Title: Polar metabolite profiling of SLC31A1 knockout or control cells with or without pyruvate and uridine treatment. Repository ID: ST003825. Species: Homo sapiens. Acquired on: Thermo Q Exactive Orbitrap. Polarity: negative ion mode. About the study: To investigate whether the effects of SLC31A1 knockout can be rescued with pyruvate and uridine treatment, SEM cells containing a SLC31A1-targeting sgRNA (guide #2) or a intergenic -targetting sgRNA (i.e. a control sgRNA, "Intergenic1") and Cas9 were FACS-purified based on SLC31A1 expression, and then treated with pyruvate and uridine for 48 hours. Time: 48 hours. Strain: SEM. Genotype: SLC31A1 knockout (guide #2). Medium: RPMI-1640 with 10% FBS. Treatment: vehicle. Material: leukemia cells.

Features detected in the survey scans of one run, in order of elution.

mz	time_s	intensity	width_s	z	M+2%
413.030	184	1.4e5	10	-	-
80.980	184	1.4e5	6	-	-
144.959	184	1.3e5	7	-	-
136.990	184	1.2e5	9	-	-
136.040	184	1.2e5	9	-	-
157.962	184	1.0e5	9	-	-
370.035	184	9.5e4	10	-	-
143.035	184	9.2e4	6	-	-
241.217	184	7.8e4	4	-	-
426.827	185	8.3e4	6	-	-
186.004	186	1.9e5	16	-	-
118.030	186	1.8e5	7	-	-
173.018	186	1.4e5	35	-	-
263.955	186	1.0e5	10	-	-
244.027	186	7.3e4	3	-	-
426.891	187	4.8e5	19	-	-
462.902	187	2.0e5	24	-	-
427.879	187	1.2e5	6	-	-
169.014	187	6.2e5	18	-	-
367.971	187	5.7e5	27	1	-
80.965	187	5.6e5	122	-	-
190.970	187	3.4e5	18	-	-
184.953	187	2.7e5	9	-	-
215.056	187	1.6e5	12	-	-
150.998	187	1.4e5	12	-	-
262.962	187	9.8e4	9	-	-
301.996	187	7.9e4	4	-	-
427.184	188	1.5e5	9	-	-
294.961	189	1.3e6	47	1	-
155.993	189	5.6e5	12	-	-
148.023	189	2.6e5	13	-	-
886.859	189	2.4e5	13	-	-
192.049	189	1.7e5	12	-	-
276.981	189	1.6e5	15	-	-
140.971	189	1.3e5	9	-	-
854.889	190	1.4e6	13	1	38
340.954	190	9.6e5	35	1	-
396.999	190	7.8e5	29	1	-
150.986	190	5.1e5	33	-	-
876.871	190	3.8e5	13	-	-
